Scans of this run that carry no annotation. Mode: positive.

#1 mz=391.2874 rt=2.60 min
55.0146 18
56.9924 14
67.0113 44
69.0270 20
71.0058 14
79.0078 12
81.0252 37
91.0066 27
93.0226 53
95.0379 34
105.0208 34
106.0259 15
107.0372 43
109.0518 100
110.0542 24
111.0313 23
119.0359 23
121.0503 20
123.0670 19
133.0499 19
147.0662 14
149.0816 13

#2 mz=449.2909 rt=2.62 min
60.9434 4
108.0368 5
120.0415 8
130.9748 7
137.0413 7
165.0307 8
179.0480 5
237.0511 7
237.1847 4
275.1092 3
281.0818 3
375.1983 57
376.1997 7
387.2408 100
388.2384 46
389.2479 5
431.2316 20
433.2380 5

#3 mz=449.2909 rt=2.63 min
105.0209 4
141.9852 4
201.0751 11
213.0711 10
236.0790 6
281.0902 4
286.2388 4
303.1032 11
352.1292 5
363.0359 4
375.1982 39
376.1991 20
377.1928 4
387.1176 6
387.2372 100
387.2802 5
387.3278 5
388.2396 15
391.9010 4
413.2212 7
431.2306 27
433.2394 5

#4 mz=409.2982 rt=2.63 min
54.9797 14
55.0156 17
67.0128 14
69.0289 27
79.0117 12
81.0250 55
93.0240 53
95.0026 11
95.0392 36
105.0218 26
107.0383 18
109.0537 100
111.0316 11
119.0357 11
121.0519 41
131.0358 9
133.0506 7
141.0405 9
147.0653 16
149.0827 15
159.0628 12
161.0825 8

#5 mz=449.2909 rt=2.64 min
107.0315 4
137.0429 4
141.0354 4
164.0306 8
175.0645 4
187.0470 5
207.0703 5
215.0486 14
237.0507 6
345.1899 13
375.1960 43
377.2056 8
387.2341 100
388.2372 19
389.2430 8
403.2423 3
405.2388 4
431.2247 20
432.2341 6
434.2415 3

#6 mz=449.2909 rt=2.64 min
56.9911 3
105.0194 4
109.0080 3
113.0050 7
137.0802 4
138.9882 3
159.0184 5
319.1241 5
357.1833 4
375.1967 33
376.1993 14
378.2090 4
387.2342 100
387.8039 3
388.2456 18
389.2460 7
403.2325 4
431.2232 10
433.1958 6
433.2390 5

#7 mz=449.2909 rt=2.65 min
91.0052 4
271.0965 4
375.1963 33
376.2111 5
387.2379 100
388.2372 39
389.2419 4
431.2280 15
432.2321 6

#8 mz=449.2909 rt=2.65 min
357.1776 4
375.1993 21
376.1984 18
387.2371 100
388.2378 45
389.2513 7
403.2269 6
405.2396 6
431.2257 14
432.2300 4
433.2323 3

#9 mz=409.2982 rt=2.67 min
56.9920 9
67.0121 19
69.0265 25
71.0034 5
79.0094 6
81.0249 30
93.0228 45
95.0390 16
105.0217 8
107.0354 27
109.0518 100
110.0552 8
111.0323 7
119.0341 15
121.0515 31
123.0642 5
125.0125 5
133.0505 11
147.0633 17
161.0781 7
163.0911 7
175.0913 5

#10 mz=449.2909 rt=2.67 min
106.9647 5
119.0339 3
179.0111 6
207.0608 4
232.0884 6
262.0524 6
317.1630 8
371.2464 4
375.1967 28
376.2135 8
387.2361 100
387.2924 4
388.2370 31
389.3927 3
405.2268 6
413.2141 5
431.2342 13
432.2191 7
433.2311 4

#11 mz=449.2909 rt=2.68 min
136.0329 10
210.0279 10
239.0578 8
265.0797 4
309.1093 9
347.1264 7
361.2412 9
375.1926 15
376.2020 15
387.2353 100
388.1389 8
388.2544 12
402.2218 7
403.2263 6
431.2261 6
432.1821 3
432.2300 5

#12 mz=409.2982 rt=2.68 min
54.9787 15
55.0152 31
56.9921 14
69.0266 18
71.0051 24
76.9952 17
81.0246 41
91.0068 24
93.0234 78
95.0382 32
99.0325 17
105.0217 18
107.0367 24
109.0533 100
110.0554 31
111.0294 17
127.0596 19
129.0008 13
131.0329 16
135.0648 26
147.0638 19
159.0620 17

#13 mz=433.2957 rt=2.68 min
54.9792 45
69.0265 27
76.9939 100
91.0039 54
93.0206 65
95.0394 73
96.0383 68
105.0193 43
151.0562 66
158.0466 41
165.9869 34
171.0127 25
185.0360 31
192.0030 29
203.1240 65
209.0606 45
293.1137 30
309.1044 38
347.1328 26
397.2206 35
415.1903 36
417.2408 36

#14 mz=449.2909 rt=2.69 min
76.0306 19
79.0057 17
97.0172 34
125.0404 27
151.0180 31
209.0348 26
224.1129 23
233.1058 43
244.1093 25
245.0043 31
325.1332 20
339.1601 27
357.1896 22
375.1923 86
376.1760 18
376.2003 20
387.2361 100
388.2386 56
413.2143 21
414.2161 18
431.2280 82
433.2451 20

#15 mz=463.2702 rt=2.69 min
55.0122 97
69.0258 67
81.0239 44
93.9892 50
95.0353 99
109.0524 69
122.9928 100
157.0517 52
189.0729 41
197.0260 60
233.0964 60
249.0856 45
315.1367 56
376.1996 44
389.1870 55
391.1950 43
401.2132 75
402.2205 44
403.2215 54
419.2225 61
433.1959 54
445.2049 69

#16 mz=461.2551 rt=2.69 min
69.0268 17
79.9755 15
107.0334 16
122.9913 39
124.9699 36
134.0174 41
165.0725 15
193.0635 16
195.0479 18
204.0561 18
215.0434 21
222.0883 16
243.0811 21
259.0767 36
293.1536 18
313.1242 26
331.1348 100
332.1390 30
333.1482 20
389.1809 30
401.2167 40
445.2021 23

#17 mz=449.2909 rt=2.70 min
74.0105 15
95.9969 30
105.0209 31
123.0304 13
153.0775 14
154.9834 38
163.0544 26
173.0096 14
179.0484 25
210.0630 18
223.0770 13
237.0549 25
247.1021 18
273.1297 34
326.0933 17
375.1982 51
376.1960 22
387.2366 100
388.2384 32
401.1681 13
431.2271 56
432.2330 33

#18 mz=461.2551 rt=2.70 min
55.0154 23
79.9767 28
86.0506 23
97.0145 19
118.9959 18
122.9898 26
149.0409 23
167.0171 19
177.0312 23
195.0449 41
197.0247 18
203.0470 20
204.0586 25
303.1340 18
313.1244 41
314.1260 22
331.1330 100
332.1366 22
333.1508 38
391.2174 18
401.2132 27
443.2222 18

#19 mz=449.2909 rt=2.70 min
52.9980 32
97.0513 16
121.0566 22
124.9672 15
126.9852 14
133.0475 20
187.9998 22
197.0291 15
220.0429 17
271.1153 16
289.0895 19
357.1904 15
369.2356 14
370.2314 16
375.1962 45
386.2131 15
387.2400 100
388.2387 48
403.2472 19
408.2606 26
431.2340 33
432.2279 14

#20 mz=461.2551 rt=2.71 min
79.9783 18
83.0025 40
92.9812 13
93.9894 14
122.9896 16
123.9879 16
150.0428 14
165.0738 13
195.0469 14
203.0466 14
205.0583 16
218.0735 12
231.0799 14
243.0763 12
259.0777 25
273.0938 18
303.1454 24
331.1338 100
332.1449 36
333.1559 13
373.1527 19
399.1962 12

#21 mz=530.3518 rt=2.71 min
67.0124 3
81.0252 6
85.0184 4
93.0228 9
95.0399 11
105.0218 12
123.0306 77
124.0329 7
133.0489 7
141.0394 100
142.0439 6
151.0596 4
161.0428 6
164.0183 7
178.0293 6
179.0532 6
197.0639 4
314.1554 4
316.1700 12

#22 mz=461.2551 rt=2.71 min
65.9641 17
69.0241 23
86.0535 18
122.9909 47
134.0191 19
143.0327 14
149.0402 36
165.0781 14
193.0652 16
203.0505 17
204.0560 14
205.0282 16
205.0651 20
207.0859 14
215.0485 24
259.0718 32
331.1353 100
332.1416 21
333.1467 14
353.1405 14
401.2142 22
445.2007 16

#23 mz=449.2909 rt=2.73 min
55.0127 32
58.0229 26
76.0279 21
93.0244 27
97.0512 15
121.0132 35
125.0003 19
159.0234 16
195.0495 19
197.0240 19
201.0586 19
237.0508 27
265.0791 22
357.1490 16
357.1882 16
369.2242 20
375.2022 57
376.2000 29
387.2379 75
388.2365 40
431.2278 100
432.2322 25

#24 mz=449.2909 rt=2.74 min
95.0346 17
123.9980 16
124.9662 17
135.0118 12
137.0795 14
148.9978 13
167.0755 21
179.0096 13
192.0807 14
220.0743 11
250.0946 12
282.0759 16
340.1665 23
358.1899 17
359.1980 14
375.1929 28
387.2340 100
388.2355 17
399.2104 16
418.2010 12
431.2354 52
432.2289 16

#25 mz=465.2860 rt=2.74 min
55.0128 49
81.0270 38
91.0056 32
93.0193 28
95.0383 100
96.0391 28
101.0119 31
110.9598 28
111.0303 27
123.0305 77
141.0403 37
153.0364 26
171.0627 46
195.0437 36
205.0656 34
281.0833 64
305.1111 27
391.1912 56
399.2327 26
406.2108 44
431.2203 40
447.2198 33

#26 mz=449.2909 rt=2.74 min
69.0294 23
94.9675 23
95.9732 22
107.0418 26
109.0510 31
125.0016 30
147.9439 40
149.0433 19
187.0994 29
288.1425 26
338.1966 35
349.1433 20
356.2090 25
357.1752 20
358.1912 34
375.2012 28
377.2168 19
387.2335 100
388.2468 23
389.2430 22
417.2235 43
431.2340 38

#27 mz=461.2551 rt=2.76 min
93.9887 14
95.0351 13
122.9958 21
124.9682 15
133.0100 9
133.0492 8
159.0646 9
203.0459 12
231.0836 12
232.0892 13
243.0786 8
247.1101 9
252.0304 10
259.0758 100
297.1152 11
331.1336 87
332.1340 13
333.1452 25
373.1410 11
389.1194 9
401.2145 9
445.2197 13

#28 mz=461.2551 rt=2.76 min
105.0198 12
109.0170 10
109.0522 13
122.9880 21
124.9688 51
132.9717 16
134.0205 10
135.0275 10
141.0408 10
177.0264 24
195.0417 17
216.0526 10
231.0781 17
238.0672 13
259.0752 97
260.0887 14
276.1035 14
281.0791 16
318.1557 12
331.1356 100
332.1423 24
333.1529 35

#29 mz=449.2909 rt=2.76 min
68.9911 41
107.0355 44
124.9681 46
125.0059 24
125.9712 36
133.0510 26
135.0317 25
150.0465 29
177.0272 24
205.0671 23
261.1126 54
323.1249 34
357.2097 38
370.2184 29
375.1985 100
376.1946 87
377.2131 41
387.2732 27
388.2426 51
413.2116 36
431.2195 37
433.2514 41

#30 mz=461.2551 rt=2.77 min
79.9751 18
81.0226 20
93.9894 13
97.0175 34
121.0513 11
122.9924 18
124.9711 30
179.0025 18
217.0612 13
233.0641 9
236.0771 12
259.0757 100
259.1070 9
260.0758 33
275.1088 10
277.0342 9
331.1335 65
332.1386 24
373.1403 15
383.1939 16
397.1930 10
415.2263 13

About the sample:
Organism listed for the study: Marine sponges, algae and tunicates
Study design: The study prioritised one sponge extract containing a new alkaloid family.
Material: marine sponge n-BuOH extract
Extract: n-BuOH partition of EtOH extract
Method: UPLC-QTOF MS/MS, Agilent 6545
Title: Marine Specimens Lab
MassIVE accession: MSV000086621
